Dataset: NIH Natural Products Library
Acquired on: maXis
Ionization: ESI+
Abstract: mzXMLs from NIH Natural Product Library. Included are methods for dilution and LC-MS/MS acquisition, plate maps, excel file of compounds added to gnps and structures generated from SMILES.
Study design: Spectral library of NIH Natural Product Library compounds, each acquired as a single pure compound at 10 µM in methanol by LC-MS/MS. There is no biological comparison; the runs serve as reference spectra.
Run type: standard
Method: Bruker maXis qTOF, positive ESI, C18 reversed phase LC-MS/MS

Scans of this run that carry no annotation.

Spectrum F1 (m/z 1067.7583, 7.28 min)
m/z | I(rel)
---: | ---:
158.9630 | 9.1
243.9403 | 8.3
256.2654 | 8.1
264.9272 | 8.7
313.1863 | 8.1
349.8565 | 7.7
366.9161 | 11.0
391.7488 | 8.7
419.8052 | 7.5
450.6933 | 8.7
457.1429 | 9.1
537.3954 | 19.9
548.4523 | 7.9
551.3981 | 19.5
551.8788 | 8.5
552.7067 | 7.5
553.2595 | 38.3
553.3746 | 100.0
554.2543 | 8.9
554.2894 | 7.5
554.3681 | 44.5
555.3722 | 20.7

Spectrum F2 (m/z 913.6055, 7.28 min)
m/z | I(rel)
---: | ---:
197.1573 | 4.7
226.9586 | 10.0
243.0726 | 9.6
244.0829 | 4.1
250.1813 | 6.6
273.1800 | 6.1
293.1480 | 4.2
315.0131 | 6.2
329.1608 | 4.6
333.8572 | 6.0
363.2691 | 4.2
364.6930 | 4.6
397.2650 | 7.6
399.2126 | 100.0
399.6949 | 4.9
399.8974 | 4.8
400.2113 | 12.6
401.2101 | 17.0
401.3041 | 4.4
403.2162 | 4.1
537.3974 | 7.7
911.6216 | 4.4

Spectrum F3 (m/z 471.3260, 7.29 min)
m/z | I(rel)
---: | ---:
172.1158 | 25.5
184.8875 | 28.3
214.1069 | 33.1
260.2795 | 31.7
282.1709 | 18.6
283.8215 | 22.8
312.1618 | 24.8
325.8009 | 23.4
341.8321 | 29.7
401.7827 | 17.2
451.2893 | 17.9
469.3297 | 24.1
471.3308 | 100.0

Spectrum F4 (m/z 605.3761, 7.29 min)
m/z | I(rel)
---: | ---:
133.0878 | 16.2
164.8150 | 12.3
230.9622 | 14.4
260.1254 | 16.6
282.2879 | 14.1
353.3384 | 13.0
361.2084 | 11.9
381.1576 | 13.4
381.2859 | 12.6
389.2121 | 11.6
409.2657 | 12.6
417.1994 | 11.2
436.2547 | 13.4
439.1111 | 18.1
478.9420 | 17.3
536.7554 | 12.3
537.3939 | 100.0
537.5904 | 14.4
538.3981 | 22.0
540.3964 | 13.7
598.3149 | 14.1
603.4106 | 20.2

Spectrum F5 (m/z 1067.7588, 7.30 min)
m/z | I(rel)
---: | ---:
211.1581 | 16.1
229.2381 | 14.5
362.9312 | 15.3
369.2106 | 16.1
419.2667 | 21.6
428.9108 | 14.5
471.2716 | 20.4
532.6083 | 20.4
537.3945 | 36.5
538.3920 | 16.1
548.6475 | 13.7
551.4024 | 24.3
552.1823 | 14.9
552.3413 | 21.2
552.4161 | 28.2
553.2570 | 31.4
553.3718 | 100.0
554.2642 | 19.6
554.3632 | 43.9
555.3654 | 30.2
566.7568 | 13.7
588.8201 | 13.7

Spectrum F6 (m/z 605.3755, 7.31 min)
m/z | I(rel)
---: | ---:
147.0614 | 16.2
163.1226 | 16.2
163.9368 | 18.1
170.7988 | 16.6
184.8926 | 16.2
191.0349 | 16.6
200.8605 | 14.0
252.1462 | 15.1
302.3342 | 14.4
307.3346 | 18.1
310.3061 | 12.5
353.2071 | 15.9
404.7479 | 14.4
407.3548 | 15.5
467.8558 | 19.2
521.4144 | 12.9
537.3906 | 100.0
538.3963 | 62.0
539.3975 | 13.6
561.3540 | 19.2
603.3344 | 12.9
603.3832 | 23.2

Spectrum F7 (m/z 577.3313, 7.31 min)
m/z | I(rel)
---: | ---:
113.1128 | 22.9
134.1045 | 25.7
143.0147 | 24.3
168.9363 | 35.0
180.9465 | 41.4
186.9498 | 100.0
196.9392 | 33.6
215.0922 | 25.0
240.9607 | 87.2
241.9577 | 22.1
242.9575 | 45.0
255.1575 | 21.4
282.2804 | 30.0
283.2783 | 26.4
311.3041 | 48.6
325.2112 | 20.0
363.3446 | 30.7
371.1866 | 20.0
411.1453 | 25.0
473.3478 | 27.9
507.2236 | 39.3
575.3965 | 51.4

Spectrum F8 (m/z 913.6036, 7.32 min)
m/z | I(rel)
---: | ---:
129.9879 | 18.2
193.2391 | 19.7
260.0899 | 20.2
284.9188 | 17.7
301.1483 | 18.7
321.1430 | 20.7
325.0999 | 21.7
328.1610 | 19.2
358.3144 | 40.4
399.2129 | 100.0
400.2061 | 71.7
400.4270 | 24.7
401.1993 | 22.2
402.3210 | 21.2
403.3197 | 18.7
404.3167 | 22.2
438.2019 | 18.2
537.3984 | 28.8
539.4002 | 18.7
710.4335 | 19.7
910.4982 | 20.7
911.7959 | 19.7

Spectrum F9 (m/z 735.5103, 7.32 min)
m/z | I(rel)
---: | ---:
108.9417 | 82.7
151.0953 | 63.5
181.0456 | 76.9
184.8846 | 78.9
220.1392 | 63.5
226.9446 | 61.6
279.0932 | 76.9
311.1215 | 65.4
324.3252 | 76.9
343.1209 | 90.4
374.8499 | 92.3
397.1321 | 75.0
431.4123 | 75.0
537.3947 | 100.0
537.4251 | 88.5
621.3845 | 65.4
629.2930 | 63.5
692.3018 | 84.6
709.4789 | 57.7
733.4545 | 67.3
733.5157 | 65.4
733.6486 | 57.7

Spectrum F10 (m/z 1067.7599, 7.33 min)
m/z | I(rel)
---: | ---:
226.9476 | 18.3
243.9447 | 29.8
305.1126 | 18.3
313.1716 | 16.6
403.1559 | 19.2
465.2979 | 18.7
487.2751 | 17.9
504.8239 | 19.6
537.4000 | 83.0
538.3975 | 30.6
539.4080 | 35.3
539.4420 | 17.9
551.0792 | 18.7
551.4111 | 16.6
552.4042 | 28.1
553.2538 | 54.9
553.3716 | 100.0
554.3735 | 38.7
555.3560 | 36.2
555.3649 | 17.9
555.3828 | 56.6
558.3778 | 28.9

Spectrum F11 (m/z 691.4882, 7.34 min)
m/z | I(rel)
---: | ---:
128.9574 | 23.0
212.8708 | 21.9
261.1567 | 23.0
276.0492 | 20.2
285.7761 | 16.9
311.3217 | 23.0
337.8107 | 22.5
368.1139 | 21.9
399.2173 | 27.0
462.5415 | 18.0
537.3840 | 33.2
537.4515 | 21.4
538.3793 | 15.2
571.4194 | 25.3
572.3285 | 16.9
581.3054 | 17.4
605.3992 | 20.2
621.4044 | 20.8
647.7196 | 17.4
689.4572 | 20.2
689.5397 | 15.2
691.4944 | 100.0

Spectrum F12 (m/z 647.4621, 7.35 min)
m/z | I(rel)
---: | ---:
112.0865 | 8.8
133.9803 | 10.0
147.1099 | 8.6
162.9424 | 10.7
226.9509 | 7.2
227.1218 | 8.8
291.1207 | 6.4
293.0562 | 6.8
311.0132 | 7.0
372.6879 | 5.7
461.3187 | 5.9
481.2579 | 8.6
516.9753 | 5.7
538.3975 | 6.4
539.4016 | 9.6
561.4128 | 7.2
562.4163 | 6.6
583.5252 | 5.7
599.4842 | 11.7
605.3835 | 7.0
645.4973 | 15.4
647.4705 | 100.0

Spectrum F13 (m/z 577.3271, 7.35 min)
m/z | I(rel)
---: | ---:
129.9858 | 31.4
140.9406 | 35.3
168.9360 | 40.2
170.9369 | 41.2
186.0531 | 33.3
189.9473 | 36.3
196.9479 | 32.3
222.1522 | 36.3
224.9447 | 52.9
240.9574 | 100.0
241.9488 | 50.0
242.9602 | 50.0
245.1044 | 31.4
262.8447 | 41.2
350.1136 | 39.2
371.1718 | 39.2
381.2161 | 34.3
409.1453 | 75.5
501.3738 | 29.4
560.2708 | 35.3
574.4071 | 44.1
575.3896 | 64.7

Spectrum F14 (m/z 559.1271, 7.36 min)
m/z | I(rel)
---: | ---:
149.8748 | 55.4
184.0442 | 78.6
184.8849 | 100.0
209.0351 | 96.4
237.1434 | 30.4
285.2619 | 80.4
300.0618 | 67.9
348.8634 | 71.5
387.9685 | 42.9
391.2764 | 35.7
425.1810 | 75.0
439.3282 | 51.8
483.2159 | 53.6
527.3537 | 57.2
555.4852 | 48.2
557.4101 | 48.2
557.5229 | 58.9

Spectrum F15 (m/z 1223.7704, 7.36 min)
m/z | I(rel)
---: | ---:
198.9697 | 15.5
240.9636 | 20.5
258.0145 | 9.8
309.0646 | 11.4
358.3093 | 13.9
366.8705 | 13.2
409.1502 | 16.9
411.1418 | 11.4
480.9086 | 11.4
504.3328 | 11.2
537.4009 | 19.2
538.4067 | 16.0
559.8233 | 13.7
577.3387 | 100.0
578.3411 | 38.8
579.3329 | 14.4
579.4007 | 13.0
580.3364 | 28.8
628.2409 | 10.0
709.3823 | 16.7
710.3838 | 18.0
711.3764 | 18.3

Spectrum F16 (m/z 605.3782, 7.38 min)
m/z | I(rel)
---: | ---:
162.9322 | 12.2
199.0959 | 10.5
201.1513 | 9.8
204.1688 | 8.4
269.8610 | 11.5
310.1645 | 10.0
367.2287 | 11.9
370.1944 | 8.6
483.3430 | 8.8
484.3932 | 8.8
492.2085 | 11.7
532.0256 | 8.8
537.1151 | 9.1
537.3910 | 58.9
538.3953 | 43.9
539.4063 | 17.2
602.3686 | 14.6
602.4308 | 8.8
603.2942 | 12.2
603.3715 | 18.1
603.4471 | 100.0
605.3823 | 10.3

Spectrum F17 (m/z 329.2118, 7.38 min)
m/z | I(rel)
---: | ---:
104.9079 | 25.4
118.9262 | 21.5
134.9456 | 28.2
136.0291 | 30.5
139.0072 | 22.6
143.0156 | 22.6
144.9356 | 35.6
153.0147 | 23.2
162.9374 | 100.0
164.9326 | 22.0
166.9401 | 24.9
178.9257 | 24.3
179.0322 | 23.7
180.9496 | 40.7
190.9635 | 26.0
216.9968 | 23.2
220.9729 | 22.6
220.9996 | 25.4
230.9998 | 32.2
247.0087 | 24.9
303.0720 | 27.7
311.1429 | 27.7

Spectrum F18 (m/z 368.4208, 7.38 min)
m/z | I(rel)
---: | ---:
134.9703 | 9.1
135.0605 | 56.4
142.9381 | 100.0
175.1467 | 70.9
194.0841 | 61.9
224.7583 | 9.1
239.2566 | 65.5
249.2786 | 80.0
269.1879 | 27.3
279.0635 | 78.2
304.0846 | 45.5
306.1845 | 9.1
309.1624 | 36.4
348.1683 | 45.5
356.1273 | 58.2

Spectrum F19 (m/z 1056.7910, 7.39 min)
m/z | I(rel)
---: | ---:
537.3954 | 100.0
538.4001 | 94.5
539.3989 | 42.8
540.3983 | 13.3
541.3984 | 2.5

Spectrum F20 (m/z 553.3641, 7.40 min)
m/z | I(rel)
---: | ---:
115.9670 | 29.2
141.1483 | 23.6
177.1091 | 23.6
216.1413 | 28.6
233.0901 | 15.5
240.8753 | 21.7
257.1611 | 24.8
269.1059 | 19.9
283.2648 | 32.3
298.3571 | 34.2
337.1816 | 23.6
351.1825 | 21.1
518.3561 | 21.1
528.7294 | 22.4
534.3872 | 13.7
547.6548 | 17.4
550.6317 | 100.0
551.3494 | 17.4
551.4223 | 21.1
551.6113 | 18.0
551.6419 | 19.9

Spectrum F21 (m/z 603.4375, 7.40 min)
m/z | I(rel)
---: | ---:
143.0844 | 13.3
201.1285 | 13.8
216.9233 | 12.4
228.1489 | 12.4
246.1467 | 23.7
248.1389 | 13.3
260.2214 | 12.4
262.3157 | 12.4
269.2496 | 17.8
292.1670 | 13.3
310.1637 | 15.8
377.6525 | 13.3
402.2211 | 12.1
419.8414 | 12.1
447.2767 | 13.6
492.7070 | 13.8
517.3898 | 15.0
537.3951 | 100.0
538.3950 | 20.9
538.4371 | 13.0
539.3929 | 13.8
603.4450 | 74.0

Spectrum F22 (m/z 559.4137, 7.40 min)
m/z | I(rel)
---: | ---:
159.1133 | 10.9
168.2023 | 14.1
171.1422 | 15.2
189.1195 | 16.0
250.2125 | 18.8
281.0916 | 27.0
312.3267 | 16.8
341.2064 | 14.8
343.7552 | 26.2
348.3611 | 12.1
363.9327 | 16.8
385.1933 | 15.6
453.9266 | 12.5
459.1914 | 14.5
474.7950 | 12.5
497.4055 | 14.8
506.1661 | 12.1
546.3328 | 14.8
551.0602 | 11.3
555.1089 | 16.8
556.9111 | 10.9
559.4175 | 100.0

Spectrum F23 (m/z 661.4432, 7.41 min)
m/z | I(rel)
---: | ---:
128.9596 | 15.1
133.0693 | 14.8
146.1191 | 17.8
220.9668 | 11.7
220.9963 | 20.8
301.2208 | 18.8
311.2969 | 13.1
320.8576 | 11.4
329.2325 | 13.8
370.1633 | 11.1
445.7416 | 11.1
469.3463 | 12.8
470.9344 | 11.7
473.6594 | 15.4
486.2298 | 11.4
588.3950 | 17.1
615.4104 | 14.1
615.4647 | 12.8
655.8950 | 11.1
658.3848 | 15.4
659.4840 | 12.8
661.4513 | 100.0

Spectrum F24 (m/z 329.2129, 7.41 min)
m/z | I(rel)
---: | ---:
98.0499 | 45.9
119.9203 | 56.1
133.0004 | 40.8
134.9406 | 46.9
138.9836 | 44.9
144.9322 | 35.7
146.9069 | 39.8
146.9339 | 52.1
153.0219 | 68.4
162.9389 | 80.6
164.9564 | 54.1
180.9486 | 65.3
182.9394 | 100.0
199.8969 | 51.0
202.9589 | 51.0
204.9884 | 36.7
231.9551 | 42.8
232.9929 | 47.9
236.9805 | 43.9
251.9849 | 37.7
261.0343 | 41.8
327.3917 | 35.7

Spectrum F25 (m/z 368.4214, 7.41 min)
m/z | I(rel)
---: | ---:
162.9930 | 10.1
170.1438 | 11.8
173.1032 | 12.1
177.8223 | 1.4
185.0361 | 13.0
207.0252 | 10.7
240.1407 | 4.6
294.8027 | 1.4
311.1881 | 3.7
324.3251 | 10.1
368.4249 | 100.0

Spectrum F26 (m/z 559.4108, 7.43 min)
m/z | I(rel)
---: | ---:
157.0739 | 57.8
171.9295 | 70.3
191.1504 | 51.6
213.0508 | 43.7
274.0389 | 56.3
285.9207 | 62.5
301.2104 | 100.0
303.2243 | 43.7
308.3368 | 60.9
317.1749 | 43.7
357.1381 | 64.1
419.1648 | 68.8
460.0279 | 43.7
471.4098 | 51.6
473.3348 | 68.8
492.0359 | 60.9
496.9131 | 40.6
503.1572 | 34.4
503.3402 | 51.6
544.0048 | 51.6
546.2167 | 48.4
551.8081 | 34.4

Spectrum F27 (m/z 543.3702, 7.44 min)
m/z | I(rel)
---: | ---:
148.9209 | 43.0
148.9452 | 51.0
162.9406 | 60.0
168.9311 | 44.0
180.9438 | 40.0
184.8860 | 41.0
188.9307 | 47.0
204.9572 | 53.0
208.9772 | 41.0
219.0074 | 51.0
230.9946 | 50.0
234.9597 | 43.0
252.9615 | 44.0
255.1543 | 40.0
313.1786 | 43.0
322.9681 | 46.0
419.1123 | 43.0
476.4229 | 46.0
510.4920 | 40.0
540.3523 | 46.0
540.3990 | 100.0
540.8452 | 79.0

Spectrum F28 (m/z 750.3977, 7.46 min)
m/z | I(rel)
---: | ---:
209.1272 | 14.1
237.1219 | 13.3
386.9500 | 13.5
432.9356 | 14.7
443.2710 | 14.1
468.3819 | 15.3
488.2033 | 13.5
489.1745 | 13.3
521.0835 | 15.3
522.2290 | 14.4
537.4077 | 17.3
539.4058 | 13.8
621.3657 | 15.3
655.2797 | 13.3
693.3452 | 22.8
694.3297 | 22.8
696.3447 | 17.6
697.3578 | 18.2
709.3797 | 100.0
710.3876 | 82.4
711.3804 | 97.7
712.3856 | 20.5

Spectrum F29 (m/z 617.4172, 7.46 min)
m/z | I(rel)
---: | ---:
128.9531 | 22.7
162.9410 | 25.1
167.0354 | 21.2
180.9529 | 23.6
195.9353 | 22.2
231.9555 | 23.2
238.0607 | 23.2
240.9598 | 70.5
242.9627 | 67.0
331.1054 | 31.5
331.1149 | 21.7
337.0872 | 21.7
409.1453 | 80.8
413.3102 | 22.7
415.1655 | 24.1
430.5247 | 27.6
537.3968 | 32.0
577.3385 | 36.5
579.3196 | 31.0
580.3453 | 24.6
614.4279 | 21.7
617.4144 | 100.0

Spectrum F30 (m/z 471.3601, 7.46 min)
m/z | I(rel)
---: | ---:
111.8907 | 5.8
172.0838 | 4.3
172.1125 | 5.9
173.1193 | 6.8
199.1944 | 6.2
209.2395 | 1.5
217.1026 | 4.7
249.9329 | 5.1
252.1561 | 4.3
283.1046 | 6.6
290.0995 | 5.6
319.0675 | 8.0
361.1783 | 7.7
385.1902 | 6.2
385.3972 | 3.7
403.7242 | 5.5
443.2123 | 3.0
454.2711 | 4.3
468.2140 | 3.0
469.2180 | 4.1
469.3990 | 7.4
471.3648 | 100.0

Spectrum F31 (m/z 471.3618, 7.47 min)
m/z | I(rel)
---: | ---:
130.0448 | 81.1
165.0886 | 75.5
172.1162 | 67.9
184.8876 | 67.9
189.0951 | 62.3
221.9831 | 64.2
233.0996 | 90.5
240.2460 | 92.4
251.0573 | 62.3
264.7847 | 64.2
268.0300 | 100.0
303.7204 | 54.7
306.1289 | 58.5
307.1292 | 77.4
312.0178 | 49.1
329.1898 | 60.4
334.2866 | 58.5
363.1782 | 64.2
379.4151 | 52.8
395.7496 | 66.1
402.7009 | 69.8
455.1070 | 50.9

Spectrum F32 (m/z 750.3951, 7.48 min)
m/z | I(rel)
---: | ---:
192.0764 | 18.0
207.0685 | 18.8
207.1172 | 18.0
219.0892 | 22.0
225.1644 | 18.0
252.0675 | 20.8
332.1612 | 18.4
333.0723 | 20.4
447.1666 | 19.2
577.3635 | 23.7
631.4254 | 24.1
632.4081 | 21.2
693.3447 | 26.1
694.3559 | 41.6
695.3243 | 35.1
695.3580 | 49.8
695.3935 | 29.4
709.2981 | 18.8
709.3813 | 100.0
710.3814 | 63.3
711.3798 | 70.2
712.3879 | 44.5

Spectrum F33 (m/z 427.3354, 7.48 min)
m/z | I(rel)
---: | ---:
155.9896 | 1.1
213.1354 | 13.2
252.2729 | 7.9
311.2909 | 7.3
311.7577 | 5.8
324.3113 | 7.3
350.3109 | 6.6
383.9879 | 2.6
403.1843 | 4.3
408.1390 | 9.6
417.2971 | 6.8
422.7119 | 1.1
424.4097 | 11.3
424.4794 | 3.8
427.3390 | 100.0

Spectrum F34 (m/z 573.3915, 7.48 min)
m/z | I(rel)
---: | ---:
175.8614 | 26.0
185.0825 | 18.6
196.0132 | 26.5
217.1318 | 21.1
269.2043 | 21.6
333.9264 | 18.6
364.7805 | 16.2
368.3511 | 20.6
409.1393 | 20.1
409.1730 | 17.7
441.3286 | 16.2
470.3221 | 17.7
514.5028 | 18.1
525.3856 | 20.1
525.4859 | 23.0
526.3577 | 16.2
529.3986 | 16.2
543.2399 | 15.2
546.6408 | 17.7
550.1738 | 17.2
570.5117 | 18.1
573.3912 | 100.0

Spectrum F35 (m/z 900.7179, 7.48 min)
m/z | I(rel)
---: | ---:
106.9011 | 27.4
107.0884 | 50.8
108.0897 | 27.9
109.1039 | 30.7
109.8703 | 25.1
116.0787 | 29.1
131.0841 | 49.2
133.1003 | 34.1
143.0211 | 26.8
150.1356 | 25.7
173.1331 | 47.5
175.1509 | 31.3
193.1573 | 34.1
209.1530 | 28.5
210.1992 | 31.8
211.1670 | 55.3
226.1780 | 26.2
318.8932 | 29.1
331.1680 | 34.6
537.4045 | 100.0
538.3978 | 45.8
896.6035 | 25.7

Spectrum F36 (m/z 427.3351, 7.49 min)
m/z | I(rel)
---: | ---:
156.9843 | 11.3
204.8293 | 9.6
240.1720 | 7.1
277.1319 | 6.4
306.7561 | 8.6
309.7333 | 9.6
311.2887 | 12.1
318.8790 | 8.4
321.9358 | 4.9
364.0511 | 2.5
389.2083 | 6.4
399.4405 | 6.2
403.9160 | 7.1
409.1449 | 5.9
419.2469 | 9.9
425.2220 | 9.1
427.3383 | 100.0

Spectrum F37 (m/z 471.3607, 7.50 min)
m/z | I(rel)
---: | ---:
116.0530 | 20.5
129.9858 | 8.4
161.1335 | 18.6
171.0046 | 18.6
172.1160 | 28.4
177.8306 | 3.3
185.0419 | 14.4
189.8431 | 2.3
218.0714 | 15.3
259.1090 | 13.0
295.1484 | 14.9
329.0742 | 4.7
367.7058 | 17.7
371.0299 | 12.1
401.7789 | 14.0
461.5538 | 16.3
469.3903 | 5.6
471.3645 | 100.0

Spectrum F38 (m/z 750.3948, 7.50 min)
m/z | I(rel)
---: | ---:
101.0666 | 9.2
175.1073 | 9.6
207.8684 | 11.2
236.1575 | 9.4
240.9543 | 9.0
271.0952 | 8.6
333.0649 | 11.0
440.1295 | 10.4
476.3323 | 9.6
521.2288 | 11.2
523.2164 | 9.0
537.3912 | 19.4
538.3892 | 12.0
653.2865 | 15.0
679.3713 | 9.0
679.4595 | 8.8
693.3456 | 22.6
694.3556 | 13.0
696.3447 | 9.4
709.3814 | 100.0
710.3801 | 29.7
711.3748 | 81.6

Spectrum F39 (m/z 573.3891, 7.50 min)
m/z | I(rel)
---: | ---:
153.1207 | 33.3
186.9465 | 50.0
189.9473 | 41.7
197.8007 | 37.5
213.1151 | 45.8
237.2231 | 46.9
240.8850 | 34.4
240.9626 | 71.9
242.1253 | 38.5
245.1075 | 34.4
255.0721 | 36.5
297.0526 | 36.5
371.1487 | 33.3
388.4352 | 38.5
409.1272 | 39.6
409.1540 | 41.7
487.3285 | 49.0
499.3036 | 54.2
527.4039 | 40.6
537.5814 | 35.4
557.6733 | 59.4
573.3915 | 100.0

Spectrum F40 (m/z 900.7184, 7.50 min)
m/z | I(rel)
---: | ---:
125.0994 | 28.8
137.1084 | 31.5
143.0133 | 30.8
149.1301 | 29.4
163.1152 | 28.1
163.1483 | 29.4
209.1502 | 33.6
210.1790 | 31.5
228.1969 | 28.1
229.1781 | 28.8
261.0509 | 28.8
269.8579 | 28.8
319.2986 | 31.5
383.3391 | 47.3
384.3390 | 28.8
389.1965 | 34.3
537.3923 | 100.0
538.3732 | 45.9
538.4293 | 41.8
540.4046 | 34.3
897.5912 | 53.4
898.6097 | 45.9

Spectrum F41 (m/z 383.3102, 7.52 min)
m/z | I(rel)
---: | ---:
107.9657 | 43.5
130.0766 | 32.2
324.3402 | 42.6
325.3339 | 33.9
335.1097 | 27.8
339.1515 | 31.3
339.1918 | 27.0
377.9185 | 4.3
381.1853 | 29.6
381.4418 | 33.0
383.3159 | 100.0

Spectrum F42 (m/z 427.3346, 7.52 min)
m/z | I(rel)
---: | ---:
152.8943 | 13.1
162.0165 | 19.0
176.9294 | 13.6
190.0188 | 19.9
208.1585 | 13.1
214.8884 | 13.6
226.9361 | 17.2
237.0761 | 18.1
246.2183 | 22.2
255.1899 | 21.3
256.3039 | 11.8
270.1459 | 24.0
299.1663 | 14.5
311.2890 | 18.1
375.0819 | 7.7
389.2635 | 14.5
417.6594 | 21.3
424.4100 | 14.5
425.2592 | 15.8
425.2880 | 13.1
425.3947 | 14.5
427.3379 | 100.0

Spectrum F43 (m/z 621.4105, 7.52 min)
m/z | I(rel)
---: | ---:
139.9523 | 46.5
168.9349 | 56.7
170.9338 | 44.9
188.9475 | 41.0
216.9825 | 44.1
225.2452 | 48.0
240.9585 | 85.1
242.9545 | 55.9
243.9624 | 41.0
244.9534 | 66.1
310.0208 | 37.0
311.2974 | 37.0
338.3456 | 37.8
409.1522 | 100.0
410.1523 | 36.2
456.2970 | 45.7
577.3323 | 70.1
578.3289 | 88.2
579.3325 | 57.5
580.3419 | 52.8
617.3588 | 36.2
619.4332 | 63.0

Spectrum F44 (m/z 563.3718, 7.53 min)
m/z | I(rel)
---: | ---:
136.1129 | 36.2
158.9707 | 39.4
174.0844 | 25.2
224.8809 | 21.3
226.9541 | 20.5
285.2319 | 22.0
310.3188 | 34.6
328.0031 | 12.6
328.0432 | 26.8
349.1722 | 38.6
469.3820 | 29.1
560.3748 | 26.8
560.4360 | 13.4
561.2986 | 40.2
561.3814 | 46.5
563.3767 | 100.0

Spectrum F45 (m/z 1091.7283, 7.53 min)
m/z | I(rel)
---: | ---:
125.9781 | 8.4
143.0181 | 10.4
226.9565 | 8.4
240.9572 | 25.5
242.9568 | 15.7
278.9774 | 7.8
290.9511 | 7.5
322.2110 | 8.2
409.1564 | 13.1
410.1552 | 10.6
411.1480 | 20.2
412.1701 | 7.6
413.4601 | 7.8
414.1646 | 7.6
450.9558 | 7.8
577.3328 | 100.0
578.3375 | 34.9
578.4309 | 8.0
579.3333 | 35.3
580.3411 | 29.4
619.4078 | 11.0
938.0000 | 7.6

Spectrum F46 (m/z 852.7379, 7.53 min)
m/z | I(rel)
---: | ---:
130.9930 | 23.6
143.0190 | 100.0
144.0148 | 27.5
144.0339 | 32.4
145.0146 | 21.4
158.9682 | 21.4
224.8839 | 25.3
254.0053 | 24.7
289.0767 | 28.0
291.8786 | 23.6
313.8841 | 22.0
321.3006 | 25.8
337.1105 | 46.7
339.2870 | 40.6
339.3495 | 23.1
340.2961 | 23.6
528.3967 | 26.9
537.3973 | 89.6
538.3950 | 33.0
539.4230 | 35.7
550.8934 | 24.2
655.6016 | 24.7

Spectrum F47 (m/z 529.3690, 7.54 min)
m/z | I(rel)
---: | ---:
104.9979 | 24.7
115.0225 | 25.3
142.9347 | 23.3
143.0167 | 100.0
144.0142 | 26.0
162.9907 | 23.3
185.8957 | 27.4
207.1086 | 38.4
252.1402 | 22.6
274.1942 | 28.8
319.2878 | 24.0
327.2246 | 28.8
339.2245 | 23.3
342.2705 | 26.0
408.2234 | 29.4
457.2197 | 22.6
480.3501 | 29.4
482.3893 | 26.7
483.3909 | 32.2
527.3217 | 23.3
527.3902 | 26.0
527.6919 | 20.5

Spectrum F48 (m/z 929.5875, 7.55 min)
m/z | I(rel)
---: | ---:
116.0516 | 36.5
133.1062 | 19.6
139.9405 | 17.9
172.0316 | 14.0
172.1135 | 28.2
184.8848 | 15.9
194.1230 | 17.3
228.0887 | 14.3
276.9298 | 15.0
320.8688 | 15.9
361.7988 | 16.3
414.4438 | 16.3
415.1900 | 100.0
415.2893 | 16.9
416.1958 | 50.1
417.1848 | 33.5
537.3941 | 61.8
538.4078 | 31.2
539.3917 | 20.3
544.3816 | 14.0
688.4538 | 14.0
860.9500 | 15.0

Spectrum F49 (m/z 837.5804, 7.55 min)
m/z | I(rel)
---: | ---:
99.0816 | 16.5
121.1025 | 18.1
158.9605 | 32.1
216.1387 | 17.3
218.9216 | 13.1
226.9546 | 19.8
229.2685 | 18.1
257.9665 | 26.2
273.0320 | 14.3
291.0833 | 19.8
319.1065 | 13.5
411.1481 | 13.9
495.2071 | 13.1
497.3842 | 13.5
537.3962 | 29.5
537.4706 | 17.3
555.3960 | 16.5
570.7684 | 21.1
709.6124 | 13.1
760.5002 | 14.8
797.8310 | 13.5
837.5864 | 100.0

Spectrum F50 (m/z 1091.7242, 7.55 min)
m/z | I(rel)
---: | ---:
156.1376 | 10.8
218.8273 | 11.3
240.9612 | 30.5
242.9571 | 20.8
243.9404 | 10.2
298.0311 | 13.2
308.9001 | 14.8
341.0856 | 11.6
391.3827 | 12.7
409.1518 | 17.0
410.1611 | 16.4
411.1470 | 20.2
411.1868 | 19.7
443.8116 | 10.2
456.2924 | 10.5
480.0840 | 10.2
576.7621 | 11.9
577.3336 | 100.0
578.3419 | 52.3
579.3362 | 68.5
580.3364 | 36.9
711.1242 | 10.8

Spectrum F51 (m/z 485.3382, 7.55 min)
m/z | I(rel)
---: | ---:
116.0508 | 49.2
125.0971 | 100.0
176.0382 | 61.9
179.1095 | 69.8
195.8349 | 42.9
233.0723 | 49.2
316.2296 | 60.3
371.1525 | 65.1
396.1457 | 57.1
401.3122 | 80.9
452.2201 | 46.0
468.4249 | 27.0
483.3034 | 74.6

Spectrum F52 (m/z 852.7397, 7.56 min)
m/z | I(rel)
---: | ---:
143.0185 | 100.0
145.0052 | 12.9
161.0299 | 14.1
184.8930 | 15.7
226.9454 | 13.2
268.8387 | 12.6
303.2939 | 13.5
321.3146 | 12.6
329.2006 | 12.0
330.2161 | 14.1
331.1499 | 16.0
335.2261 | 14.1
339.2917 | 13.2
340.2554 | 12.3
488.2295 | 12.6
537.3918 | 52.0
538.3866 | 16.3
539.3929 | 17.5
556.3486 | 12.3
587.6865 | 12.3
695.9733 | 12.3
849.5245 | 13.2

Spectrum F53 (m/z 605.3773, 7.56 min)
m/z | I(rel)
---: | ---:
133.0900 | 10.8
164.9350 | 8.5
164.9938 | 11.3
195.0028 | 8.9
195.0362 | 12.2
251.1454 | 8.7
282.2738 | 10.8
310.3076 | 8.7
329.8506 | 10.1
329.9229 | 12.2
368.8092 | 10.1
376.2500 | 8.9
535.3403 | 10.4
536.1096 | 8.9
537.3943 | 100.0
537.4578 | 12.7
538.3985 | 26.3
539.3967 | 18.6
542.5714 | 8.9
587.3577 | 8.9
603.4083 | 24.7
603.4445 | 33.9

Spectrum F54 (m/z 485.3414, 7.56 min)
m/z | I(rel)
---: | ---:
124.9724 | 15.1
134.0100 | 16.5
156.0827 | 15.1
164.0901 | 14.7
182.0969 | 10.8
249.1747 | 13.6
253.3011 | 7.5
261.9710 | 8.6
278.2526 | 9.0
398.9986 | 6.1
399.7384 | 5.7
401.1244 | 4.7
440.2751 | 9.3
457.9855 | 10.0
473.2959 | 10.4
477.9533 | 8.6
482.3101 | 16.8
485.3448 | 100.0

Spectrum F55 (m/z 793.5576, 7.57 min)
m/z | I(rel)
---: | ---:
143.0131 | 14.8
277.1415 | 17.1
280.1216 | 20.9
282.0770 | 13.8
320.8649 | 13.8
368.2132 | 15.7
463.1795 | 21.4
479.6823 | 14.3
497.3925 | 14.3
505.5486 | 13.8
510.3662 | 15.7
524.2314 | 17.1
534.8983 | 19.5
537.4048 | 46.2
539.3912 | 17.1
571.3718 | 14.3
694.3563 | 14.8
711.3463 | 16.7
768.1807 | 17.1
786.3862 | 13.8
790.7792 | 26.2
793.5646 | 100.0

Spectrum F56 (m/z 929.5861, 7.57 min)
m/z | I(rel)
---: | ---:
116.0514 | 33.8
172.1116 | 30.8
184.8928 | 17.7
216.9322 | 22.7
292.1604 | 26.3
300.1434 | 20.7
302.7185 | 20.7
317.0934 | 25.8
332.8467 | 23.2
367.1217 | 18.7
396.4225 | 20.2
412.1370 | 18.2
415.1405 | 28.8
415.1882 | 93.5
416.1852 | 40.9
537.3901 | 100.0
538.4069 | 67.7
540.3804 | 23.2
540.3927 | 21.2
737.7893 | 18.7
793.5649 | 20.7
926.6390 | 21.2

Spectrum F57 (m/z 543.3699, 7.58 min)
m/z | I(rel)
---: | ---:
129.9879 | 40.2
146.9722 | 49.5
178.9335 | 39.3
180.9497 | 37.4
216.9674 | 37.4
227.1335 | 39.3
231.0043 | 57.0
232.9778 | 43.9
234.9616 | 39.3
236.9898 | 37.4
245.0106 | 39.3
260.0353 | 37.4
289.0863 | 52.3
329.1121 | 40.2
331.0988 | 42.1
373.3217 | 42.1
403.1465 | 55.1
540.3750 | 64.5
540.4064 | 100.0
540.4415 | 41.1
540.8251 | 41.1
541.4154 | 71.0

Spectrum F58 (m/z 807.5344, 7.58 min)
m/z | I(rel)
---: | ---:
143.0202 | 15.9
169.0217 | 16.4
184.8942 | 14.6
184.9469 | 13.7
226.9542 | 29.2
227.0286 | 14.6
265.9613 | 19.9
293.1273 | 18.1
294.9464 | 18.1
343.9178 | 17.3
388.1170 | 17.7
404.3557 | 15.9
411.3010 | 13.3
516.3503 | 19.0
537.3913 | 12.8
539.4016 | 13.3
544.3810 | 20.3
743.4821 | 15.5
749.5235 | 15.5
759.3471 | 15.9
795.6503 | 20.8
807.5430 | 100.0

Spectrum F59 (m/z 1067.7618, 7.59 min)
m/z | I(rel)
---: | ---:
138.8593 | 14.2
237.9252 | 15.0
247.0866 | 16.3
281.0583 | 15.4
306.2295 | 16.7
322.0924 | 16.7
326.2456 | 14.6
343.0508 | 16.7
353.8058 | 18.7
370.3510 | 20.3
469.2343 | 17.5
505.1994 | 17.9
537.3953 | 24.0
538.4025 | 51.2
538.7394 | 14.2
539.3956 | 14.6
552.4066 | 24.0
553.3704 | 100.0
554.3746 | 44.7
555.3629 | 28.9
556.3889 | 19.5
1066.1898 | 15.4

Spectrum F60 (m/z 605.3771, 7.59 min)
m/z | I(rel)
---: | ---:
129.9833 | 10.9
158.9703 | 22.4
159.0305 | 11.2
179.0000 | 13.1
186.0772 | 13.1
234.8864 | 14.5
237.1246 | 10.6
282.2742 | 9.8
288.9069 | 9.8
313.2666 | 9.8
324.3251 | 11.7
369.1875 | 10.3
418.1629 | 11.5
465.3793 | 11.7
488.5851 | 13.1
518.3873 | 9.8
534.1803 | 9.8
537.3936 | 100.0
538.3952 | 23.2
577.1331 | 9.8
590.3713 | 11.7
603.4166 | 38.3

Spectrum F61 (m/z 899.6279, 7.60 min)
m/z | I(rel)
---: | ---:
95.0850 | 12.8
107.9613 | 8.2
123.1177 | 8.6
171.1501 | 7.5
184.8923 | 7.0
220.7627 | 7.0
259.1342 | 7.9
260.0738 | 8.9
304.9873 | 7.5
327.1125 | 8.0
349.0635 | 7.2
351.1826 | 9.4
352.2053 | 8.7
374.8151 | 8.6
385.2347 | 16.1
391.1989 | 8.6
447.2978 | 8.2
537.3949 | 100.0
538.3958 | 57.5
539.3994 | 29.5
540.4136 | 14.5
541.3295 | 7.5

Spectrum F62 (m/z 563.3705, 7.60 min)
m/z | I(rel)
---: | ---:
128.9506 | 21.9
131.0064 | 18.8
158.1057 | 14.1
169.0475 | 22.4
203.1035 | 19.3
220.2248 | 9.4
250.0520 | 23.4
298.3502 | 16.7
331.1965 | 10.9
372.1496 | 17.7
411.3089 | 20.3
433.2248 | 14.1
451.8428 | 14.6
473.0186 | 14.1
507.4387 | 13.5
508.7891 | 11.5
555.2966 | 15.6
557.6442 | 12.0
560.4081 | 19.3
561.3821 | 17.2
561.4482 | 24.0
563.3745 | 100.0

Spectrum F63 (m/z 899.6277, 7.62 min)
m/z | I(rel)
---: | ---:
116.0550 | 3.5
172.1176 | 2.9
181.9601 | 3.3
189.0075 | 3.2
241.7939 | 3.1
288.1296 | 2.7
300.7756 | 3.5
385.0453 | 3.1
385.1469 | 3.3
385.2328 | 4.3
386.2471 | 3.3
407.1663 | 3.3
468.8167 | 2.8
475.4202 | 2.9
513.9474 | 3.0
536.7230 | 3.9
537.3942 | 100.0
537.4799 | 3.3
537.8687 | 3.2
538.3959 | 24.6
539.3976 | 15.0
545.2036 | 3.3
